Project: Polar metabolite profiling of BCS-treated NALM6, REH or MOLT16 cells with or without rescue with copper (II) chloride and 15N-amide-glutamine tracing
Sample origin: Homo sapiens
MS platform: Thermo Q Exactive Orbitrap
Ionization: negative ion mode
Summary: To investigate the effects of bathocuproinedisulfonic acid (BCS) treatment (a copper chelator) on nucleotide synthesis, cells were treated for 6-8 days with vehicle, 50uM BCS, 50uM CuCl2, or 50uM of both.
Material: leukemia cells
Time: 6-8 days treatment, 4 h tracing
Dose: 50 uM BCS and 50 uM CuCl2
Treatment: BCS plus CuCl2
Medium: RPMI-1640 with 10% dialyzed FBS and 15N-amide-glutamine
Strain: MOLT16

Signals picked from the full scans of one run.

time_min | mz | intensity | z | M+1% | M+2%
8.08 | 320.063 | 5.4e5 | 1 | 16 | -
8.08 | 379.069 | 3.5e5 | - | - | -
8.08 | 372.079 | 2.4e5 | - | - | -
8.08 | 256.237 | 1.5e5 | - | - | -
8.09 | 232.926 | 2.4e5 | - | - | -
8.11 | 131.020 | 9.5e5 | - | - | -
8.13 | 373.071 | 1.6e6 | 1 | 15 | -
8.13 | 364.042 | 1.5e6 | - | - | -
8.13 | 290.057 | 1.3e6 | - | - | -
8.13 | 353.090 | 1.2e6 | 1 | 15 | -
8.13 | 367.070 | 1.1e6 | 1 | 11 | -
8.13 | 247.064 | 9.2e5 | - | - | -
8.13 | 276.042 | 8.2e5 | - | - | -
8.13 | 263.059 | 7.5e5 | - | - | -
8.13 | 402.992 | 7.5e5 | - | - | -
8.13 | 365.054 | 6.5e5 | - | - | -
8.13 | 229.959 | 6.4e5 | - | - | -
8.13 | 127.022 | 5.1e5 | - | - | -
8.13 | 266.999 | 4.9e5 | - | - | -
8.13 | 231.033 | 4.8e5 | - | - | -
8.13 | 245.972 | 4.6e5 | - | - | -
8.13 | 446.991 | 4.6e5 | - | - | -
8.13 | 185.988 | 4.5e5 | - | - | -
8.13 | 397.008 | 4.1e5 | - | - | -
8.13 | 83.763 | 3.7e5 | - | - | -
8.13 | 174.014 | 3.6e5 | - | - | -
8.13 | 275.022 | 3.5e5 | - | - | -
8.13 | 187.043 | 3.5e5 | - | - | -
8.13 | 345.028 | 3.1e5 | - | - | -
8.13 | 393.080 | 3.1e5 | - | - | -
8.13 | 153.068 | 2.9e5 | - | - | -
8.13 | 332.044 | 2.8e5 | - | - | -
8.13 | 304.037 | 2.8e5 | - | - | -
8.13 | 352.094 | 2.6e5 | - | - | -
8.13 | 449.075 | 2.4e5 | - | - | -
8.13 | 370.017 | 2.4e5 | - | - | -
8.13 | 351.039 | 2.3e5 | - | - | -
8.13 | 370.063 | 2.2e5 | 1 | 20 | -
8.13 | 188.026 | 2.2e5 | - | - | -
8.13 | 272.023 | 2.1e5 | - | - | -
8.13 | 255.063 | 2.0e5 | - | - | -
8.13 | 266.003 | 1.9e5 | - | - | -
8.13 | 238.979 | 1.9e5 | - | - | -
8.13 | 73.030 | 1.8e5 | - | - | -
8.13 | 403.556 | 1.8e5 | - | - | -
8.13 | 286.920 | 1.8e5 | - | - | -
8.13 | 341.975 | 1.6e5 | - | - | -
8.13 | 231.052 | 1.5e5 | - | - | -
8.13 | 542.047 | 1.5e5 | - | - | -
8.13 | 808.120 | 1.5e5 | - | - | -
8.18 | 157.063 | 2.6e5 | - | - | -
8.18 | 219.176 | 2.6e5 | - | - | -
8.18 | 183.014 | 2.3e5 | - | - | -
8.18 | 199.172 | 1.8e5 | - | - | -
8.18 | 387.067 | 1.5e5 | - | - | -
8.20 | 246.062 | 3.4e5 | - | - | -
8.21 | 349.040 | 1.7e6 | 1 | 14 | -
8.21 | 365.084 | 1.7e6 | 1 | 14 | 4
8.21 | 195.052 | 1.6e6 | - | - | -
8.21 | 128.037 | 1.3e6 | - | - | -
8.21 | 87.009 | 1.3e6 | - | - | -
8.21 | 88.041 | 8.4e5 | - | - | -
8.21 | 189.023 | 7.5e5 | - | - | -
8.21 | 110.026 | 6.2e5 | - | - | -
8.21 | 163.033 | 6.2e5 | - | - | -
8.21 | 258.985 | 6.0e5 | - | - | -
8.21 | 153.032 | 5.2e5 | - | - | -
8.21 | 162.971 | 5.1e5 | - | - | -
8.21 | 122.027 | 3.8e5 | - | - | -
8.21 | 345.076 | 3.4e5 | - | - | -
8.21 | 365.013 | 2.9e5 | - | - | -
8.21 | 394.944 | 2.6e5 | - | - | -
8.21 | 377.035 | 2.5e5 | - | - | -
8.21 | 95.980 | 2.4e5 | - | - | -
8.21 | 118.053 | 2.4e5 | - | - | -
8.21 | 85.005 | 2.4e5 | - | - | -
8.21 | 96.960 | 1.8e5 | - | - | -
8.21 | 170.011 | 1.8e5 | - | - | -
8.21 | 375.086 | 1.8e5 | - | - | -
8.21 | 315.034 | 1.6e5 | - | - | -
8.21 | 177.032 | 1.6e5 | - | - | -
8.21 | 185.113 | 1.5e5 | - | - | -
8.21 | 121.001 | 1.5e5 | - | - | -
8.23 | 258.023 | 2.4e5 | 1 | 19 | -
8.25 | 263.059 | 1.8e6 | - | - | -
8.25 | 307.067 | 4.0e5 | - | - | -
8.25 | 353.009 | 3.2e5 | - | - | -
8.28 | 355.053 | 1.9e6 | 1 | 12 | -
8.28 | 299.062 | 1.9e6 | - | - | -
8.28 | 104.008 | 1.8e6 | - | - | -
8.28 | 329.074 | 1.4e6 | 1 | 5 | 7
8.28 | 271.068 | 4.6e5 | - | - | -
8.28 | 354.069 | 3.7e5 | - | - | -
8.28 | 228.994 | 3.3e5 | - | - | -
8.28 | 558.998 | 1.6e5 | - | - | -
8.31 | 291.054 | 2.2e6 | - | - | -
8.31 | 117.021 | 2.0e6 | - | - | -
8.31 | 262.062 | 1.7e6 | - | - | -
8.31 | 323.008 | 1.4e6 | - | - | -
8.31 | 353.054 | 1.3e6 | - | - | -
8.31 | 226.997 | 1.3e6 | - | - | -
8.31 | 487.041 | 1.2e6 | 1 | 16 | -
8.31 | 249.043 | 1.1e6 | - | - | -
8.31 | 277.038 | 9.8e5 | - | - | -
8.31 | 185.970 | 9.5e5 | - | - | -
8.31 | 293.069 | 8.8e5 | - | - | -
8.31 | 418.996 | 8.6e5 | 1 | 22 | -
8.31 | 160.993 | 8.4e5 | - | - | -
8.31 | 459.046 | 8.1e5 | - | - | -
8.31 | 229.959 | 8.1e5 | - | - | -
8.31 | 338.078 | 7.4e5 | - | - | -
8.31 | 335.017 | 6.8e5 | - | - | -
8.31 | 155.001 | 6.8e5 | - | - | -
8.31 | 290.057 | 6.6e5 | - | - | -
8.31 | 405.008 | 6.5e5 | 1 | 17 | -
8.31 | 291.073 | 6.2e5 | - | - | -
8.31 | 321.045 | 6.2e5 | - | - | -
8.31 | 295.013 | 6.0e5 | - | - | -
8.31 | 247.028 | 5.9e5 | - | - | -
8.31 | 365.054 | 5.8e5 | 1 | 14 | -
8.31 | 343.034 | 5.7e5 | - | - | -
8.31 | 391.002 | 5.3e5 | - | - | -
8.31 | 325.096 | 5.2e5 | - | - | -
8.31 | 245.044 | 5.1e5 | - | - | -
8.31 | 277.057 | 4.9e5 | - | - | -
8.31 | 371.029 | 4.9e5 | - | - | -
8.31 | 515.036 | 4.8e5 | - | - | -
8.31 | 185.988 | 4.5e5 | - | - | -
8.31 | 334.058 | 3.9e5 | - | - | -
8.31 | 341.975 | 3.8e5 | - | - | -
8.31 | 349.015 | 3.7e5 | - | - | -
8.31 | 239.005 | 3.7e5 | - | - | -
8.31 | 350.054 | 3.6e5 | - | - | -
8.31 | 249.026 | 3.6e5 | - | - | -
8.31 | 449.076 | 3.4e5 | - | - | -
8.31 | 234.063 | 3.4e5 | - | - | -
8.31 | 293.050 | 3.3e5 | - | - | -
8.31 | 351.003 | 3.2e5 | - | - | -
8.31 | 325.059 | 3.2e5 | - | - | -
8.31 | 305.025 | 3.1e5 | - | - | -
8.31 | 335.027 | 3.0e5 | - | - | -
8.31 | 352.058 | 2.8e5 | - | - | -
8.31 | 394.009 | 2.7e5 | - | - | -
8.31 | 247.047 | 2.7e5 | - | - | -
8.31 | 202.037 | 2.6e5 | - | - | -
8.31 | 233.048 | 2.6e5 | - | - | -
8.31 | 351.055 | 2.5e5 | - | - | -
8.31 | 405.086 | 2.4e5 | - | - | -
8.31 | 170.011 | 2.3e5 | - | - | -
8.31 | 352.070 | 2.3e5 | - | - | -
8.31 | 245.031 | 2.2e5 | - | - | -
8.31 | 353.019 | 2.0e5 | - | - | -
8.31 | 273.074 | 2.0e5 | - | - | -
8.31 | 275.022 | 1.9e5 | - | - | -
8.31 | 189.053 | 1.9e5 | - | - | -
8.31 | 481.024 | 1.8e5 | - | - | -
8.31 | 347.044 | 1.8e5 | - | - | -
8.31 | 349.058 | 1.8e5 | - | - | -
8.31 | 248.047 | 1.7e5 | - | - | -
8.31 | 449.007 | 1.6e5 | - | - | -
8.31 | 448.078 | 1.5e5 | - | - | -
8.31 | 479.086 | 1.5e5 | - | - | -
8.31 | 489.057 | 1.5e5 | - | - | -
8.38 | 291.084 | 7.2e5 | - | - | -
8.38 | 135.039 | 4.6e5 | - | - | -
8.38 | 189.042 | 2.4e5 | - | - | -
8.38 | 152.037 | 1.7e5 | - | - | -
8.38 | 136.037 | 1.6e5 | - | - | -
8.40 | 277.057 | 3.6e5 | - | - | -
8.40 | 277.038 | 3.1e5 | - | - | -
8.40 | 376.051 | 3.0e5 | - | - | -
8.40 | 263.042 | 2.1e5 | - | - | -
8.40 | 394.987 | 1.7e5 | - | - | -
8.40 | 307.064 | 1.5e5 | - | - | -
8.40 | 94.981 | 2.4e6 | - | - | -
8.40 | 173.010 | 2.3e6 | - | - | -
8.40 | 88.004 | 1.0e6 | - | - | -
8.40 | 88.041 | 6.4e5 | - | - | -
8.40 | 174.042 | 5.6e5 | - | - | -
8.40 | 348.058 | 3.5e5 | 1 | 31 | -
8.40 | 178.993 | 3.3e5 | - | - | -
8.40 | 135.074 | 2.7e5 | - | - | -
8.40 | 112.990 | 2.5e5 | - | - | -
8.40 | 165.021 | 2.5e5 | - | - | -
8.40 | 156.031 | 1.7e5 | - | - | -
8.40 | 161.037 | 1.5e5 | - | - | -
8.43 | 133.016 | 2.1e6 | - | - | -
8.43 | 337.041 | 1.5e6 | - | - | -
8.43 | 71.014 | 1.4e6 | - | - | -
8.43 | 101.025 | 1.1e6 | - | - | -
8.43 | 355.053 | 9.4e5 | - | - | -
8.43 | 208.987 | 8.8e5 | - | - | -
8.43 | 209.031 | 6.8e5 | - | - | -
8.43 | 353.054 | 5.1e5 | - | - | -
8.43 | 311.063 | 3.8e5 | - | - | -
8.43 | 341.975 | 3.4e5 | 1 | 32 | -
8.43 | 226.014 | 3.2e5 | - | - | -
8.43 | 305.016 | 3.1e5 | - | - | -
8.43 | 162.841 | 2.1e5 | - | - | -
8.43 | 343.052 | 1.9e5 | - | - | -
8.43 | 184.026 | 1.8e5 | - | - | -
8.43 | 319.031 | 1.6e5 | - | - | -
8.45 | 334.059 | 3.2e5 | - | - | -
8.45 | 286.057 | 2.1e5 | 1 | 13 | -
8.48 | 331.029 | 1.6e5 | - | - | -
8.52 | 380.065 | 3.6e5 | - | - | -
8.53 | 133.016 | 8.8e5 | - | - | -
8.53 | 89.025 | 7.8e5 | - | - | -
8.53 | 117.021 | 6.8e5 | - | - | -
8.53 | 75.009 | 5.9e5 | - | - | -
8.53 | 160.026 | 5.2e5 | - | - | -
8.53 | 336.058 | 3.5e5 | - | - | -
8.55 | 323.043 | 9.6e5 | 1 | 9 | -
8.55 | 381.049 | 6.0e5 | 1 | 13 | -
8.55 | 358.040 | 2.2e5 | 1 | 39 | 81
8.55 | 380.053 | 1.5e5 | - | - | -
8.55 | 379.033 | 2.3e6 | 1 | 12 | 2
8.55 | 344.031 | 2.0e6 | - | - | -
8.55 | 365.053 | 1.5e6 | 1 | 13 | -
8.55 | 351.038 | 1.5e6 | 1 | 8 | -
8.55 | 288.041 | 1.4e6 | - | - | -
8.55 | 392.037 | 1.3e6 | 1 | 30 | -
8.55 | 116.009 | 1.2e6 | - | - | -
8.55 | 154.016 | 1.2e6 | - | - | -
8.55 | 316.036 | 1.1e6 | - | - | -
8.55 | 229.977 | 1.1e6 | - | - | -
8.55 | 208.987 | 1.0e6 | - | - | -
8.55 | 298.026 | 8.6e5 | - | - | -
8.55 | 214.997 | 7.7e5 | - | - | -
8.55 | 222.992 | 7.6e5 | - | - | -
8.55 | 390.049 | 7.4e5 | - | - | -
8.55 | 409.044 | 6.9e5 | 1 | 17 | -
8.55 | 319.048 | 6.0e5 | 1 | 16 | -
8.55 | 375.998 | 5.8e5 | 1 | 37 | -
8.55 | 316.068 | 5.7e5 | 1 | 10 | -
8.55 | 249.026 | 5.2e5 | - | - | -
8.55 | 202.974 | 5.2e5 | - | - | -
8.55 | 301.038 | 5.0e5 | - | - | -
8.55 | 235.047 | 5.0e5 | - | - | -
8.55 | 168.985 | 4.9e5 | - | - | -
8.55 | 333.028 | 4.6e5 | 1 | 19 | -
8.55 | 313.018 | 4.6e5 | 1 | 18 | 77
8.55 | 350.042 | 4.6e5 | - | - | -
8.55 | 361.023 | 4.5e5 | - | - | -
8.55 | 378.037 | 4.3e5 | - | - | -
8.55 | 178.993 | 4.1e5 | - | - | -
8.55 | 140.985 | 3.8e5 | - | - | -
8.55 | 86.001 | 3.4e5 | - | - | -
8.55 | 216.994 | 3.3e5 | - | - | -
8.55 | 344.043 | 3.2e5 | - | - | -
8.55 | 423.005 | 3.1e5 | - | - | -
8.55 | 389.053 | 2.9e5 | - | - | -
8.55 | 297.006 | 2.9e5 | - | - | -
8.55 | 245.972 | 2.8e5 | - | - | -
8.55 | 406.044 | 2.5e5 | - | - | -
8.55 | 435.060 | 2.5e5 | - | - | -
8.55 | 378.049 | 2.5e5 | - | - | -
8.55 | 305.033 | 2.4e5 | - | - | -
8.55 | 371.047 | 2.4e5 | - | - | -
8.55 | 586.993 | 2.2e5 | - | - | -
8.55 | 322.047 | 2.2e5 | - | - | -
8.55 | 367.015 | 2.1e5 | - | - | -
8.55 | 445.044 | 2.1e5 | - | - | -
8.55 | 408.060 | 2.1e5 | - | - | -
8.55 | 393.049 | 1.9e5 | - | - | -
8.55 | 346.059 | 1.9e5 | - | - | -
8.55 | 273.043 | 1.9e5 | - | - | -
8.55 | 459.060 | 1.8e5 | - | - | -
8.55 | 228.010 | 1.6e5 | - | - | -
8.55 | 407.064 | 1.6e5 | - | - | -
8.55 | 275.041 | 1.6e5 | - | - | -
8.55 | 347.043 | 1.5e5 | - | - | -
8.55 | 119.037 | 1.5e5 | - | - | -
8.58 | 200.021 | 3.6e5 | - | - | -
8.60 | 124.990 | 2.6e5 | - | - | -
8.62 | 279.053 | 9.7e5 | - | - | -
8.62 | 222.992 | 6.3e5 | - | - | -
8.62 | 247.047 | 5.4e5 | 1 | 13 | -
8.62 | 320.063 | 4.1e5 | - | - | -
8.62 | 378.037 | 3.8e5 | - | - | -
8.62 | 405.029 | 3.0e5 | - | - | -
8.62 | 408.047 | 2.6e5 | - | - | -
8.62 | 155.001 | 2.3e5 | - | - | -
8.62 | 244.047 | 2.0e5 | - | - | -
8.62 | 339.046 | 1.5e5 | - | - | -
8.62 | 281.029 | 1.5e5 | - | - | -
8.65 | 214.997 | 4.7e5 | - | - | -
8.65 | 226.014 | 3.5e5 | - | - | -
8.65 | 144.998 | 2.2e5 | - | - | -
8.65 | 145.001 | 2.2e5 | - | - | -
8.67 | 257.982 | 1.7e6 | 1 | 14 | 8
8.67 | 297.023 | 1.9e5 | - | - | -
8.70 | 197.809 | 2.3e6 | - | - | -
8.70 | 195.812 | 1.6e6 | - | - | -
8.70 | 379.033 | 1.1e6 | - | - | -
8.70 | 199.806 | 1.0e6 | - | - | -
8.70 | 279.053 | 8.0e5 | - | - | -
8.70 | 323.062 | 7.5e5 | 1 | 15 | -
8.70 | 141.032 | 6.9e5 | - | - | -
8.70 | 160.843 | 4.8e5 | - | - | -
8.70 | 231.052 | 4.4e5 | - | - | -
8.70 | 323.043 | 4.2e5 | - | - | -
8.70 | 291.084 | 3.2e5 | - | - | -
8.70 | 380.065 | 3.1e5 | - | - | -
8.70 | 401.066 | 2.8e5 | - | - | -
8.70 | 408.060 | 2.7e5 | 1 | 6 | -
8.70 | 201.803 | 2.6e5 | - | - | -
8.70 | 409.100 | 2.4e5 | - | - | -
8.70 | 348.058 | 2.4e5 | - | - | -
8.70 | 269.880 | 2.4e5 | - | - | -
8.70 | 364.119 | 2.3e5 | - | - | -
8.70 | 308.052 | 2.2e5 | - | - | -
8.70 | 423.090 | 2.1e5 | 1 | 22 | -
8.70 | 183.014 | 2.1e5 | - | - | -
8.70 | 305.033 | 1.7e5 | - | - | -
8.70 | 304.068 | 1.7e5 | - | - | -
8.70 | 259.047 | 1.7e5 | - | - | -
8.70 | 202.037 | 1.7e5 | - | - | -
8.70 | 273.073 | 1.6e5 | - | - | -
8.72 | 309.047 | 1.5e6 | - | - | -
8.72 | 182.989 | 1.1e6 | - | - | -
8.72 | 325.042 | 2.5e5 | - | - | -
8.75 | 309.064 | 2.3e6 | - | - | -
8.75 | 231.063 | 2.1e6 | - | - | -
8.75 | 118.053 | 9.7e5 | - | - | -
8.75 | 364.058 | 8.9e5 | - | - | -
8.75 | 133.016 | 7.2e5 | - | - | -
8.75 | 292.073 | 6.6e5 | 1 | 10 | 41
8.75 | 319.048 | 6.0e5 | - | - | -
8.75 | 308.068 | 5.9e5 | - | - | -
8.75 | 130.024 | 5.2e5 | - | - | -
8.75 | 206.032 | 4.8e5 | - | - | -
8.75 | 305.052 | 4.5e5 | - | - | -
8.75 | 88.041 | 3.6e5 | - | - | -
8.75 | 210.984 | 3.1e5 | - | - | -
8.75 | 134.047 | 2.9e5 | - | - | -
8.75 | 123.063 | 2.6e5 | - | - | -
8.75 | 375.086 | 2.2e5 | - | - | -
8.75 | 183.008 | 2.0e5 | - | - | -
8.75 | 118.016 | 1.7e5 | - | - | -
8.75 | 137.037 | 1.7e5 | - | - | -
8.75 | 318.052 | 1.7e5 | - | - | -
8.75 | 88.012 | 1.5e5 | - | - | -
8.77 | 105.020 | 1.9e6 | - | - | -
8.77 | 152.990 | 1.6e6 | - | - | -
8.77 | 138.987 | 1.5e6 | - | - | -
8.77 | 130.016 | 1.3e6 | - | - | -
8.77 | 88.004 | 1.1e6 | - | - | -
8.77 | 75.009 | 9.8e5 | - | - | -
8.77 | 117.021 | 9.5e5 | - | - | -
8.77 | 350.976 | 9.4e5 | - | - | -
8.77 | 112.990 | 6.1e5 | - | - | -
8.77 | 168.985 | 5.9e5 | - | - | -
8.77 | 229.987 | 5.9e5 | - | - | -
8.77 | 88.988 | 5.9e5 | - | - | -
8.77 | 281.052 | 5.7e5 | - | - | -
8.77 | 86.025 | 3.1e5 | - | - | -
8.77 | 110.993 | 3.0e5 | - | - | -
8.77 | 181.994 | 2.6e5 | - | - | -
8.77 | 99.020 | 2.5e5 | - | - | -
8.77 | 82.030 | 2.1e5 | - | - | -
8.77 | 275.980 | 1.5e5 | - | - | -
8.77 | 112.006 | 1.5e5 | - | - | -
8.80 | 234.063 | 5.1e5 | 1 | 8 | -
8.80 | 402.118 | 3.0e5 | 1 | 18 | -
8.80 | 123.011 | 2.4e5 | - | - | -
8.80 | 155.994 | 2.4e5 | - | - | -
8.80 | 260.993 | 2.3e5 | - | - | -
8.80 | 152.997 | 2.2e5 | - | - | -
8.80 | 142.016 | 1.9e5 | - | - | -
8.80 | 223.000 | 1.5e5 | - | - | -
8.82 | 276.988 | 3.0e5 | - | - | -
8.82 | 96.970 | 2.4e6 | - | - | -
8.82 | 130.053 | 2.4e6 | - | - | -
8.82 | 80.965 | 1.5e6 | - | - | -
8.82 | 318.097 | 1.3e6 | 1 | 8 | -
8.82 | 89.025 | 1.2e6 | - | - | -
8.82 | 256.096 | 1.1e6 | 1 | 8 | -
8.82 | 242.081 | 1.0e6 | 1 | 7 | -
8.82 | 353.054 | 9.0e5 | 1 | 11 | -
8.82 | 212.076 | 8.8e5 | - | - | -
8.82 | 197.023 | 6.8e5 | - | - | -
8.82 | 422.144 | 6.6e5 | 1 | 13 | -
8.82 | 383.065 | 5.9e5 | 1 | 15 | -
8.82 | 74.025 | 5.8e5 | - | - | -
8.82 | 336.063 | 5.8e5 | - | - | -
8.82 | 124.000 | 5.6e5 | - | - | -
8.82 | 255.234 | 4.8e5 | 1 | 17 | -
8.82 | 262.057 | 4.8e5 | - | - | -
8.82 | 439.149 | 4.5e5 | 1 | 28 | -
8.82 | 121.031 | 4.4e5 | - | - | -
8.82 | 129.032 | 3.9e5 | - | - | -
8.82 | 353.071 | 3.9e5 | - | - | -
8.82 | 125.026 | 3.8e5 | - | - | -
8.82 | 110.026 | 3.7e5 | - | - | -
8.82 | 272.089 | 3.5e5 | 1 | 17 | -
8.82 | 332.076 | 3.5e5 | - | - | -
8.82 | 122.026 | 3.4e5 | - | - | -
8.82 | 178.993 | 3.3e5 | - | - | -
8.82 | 333.045 | 3.2e5 | - | - | -
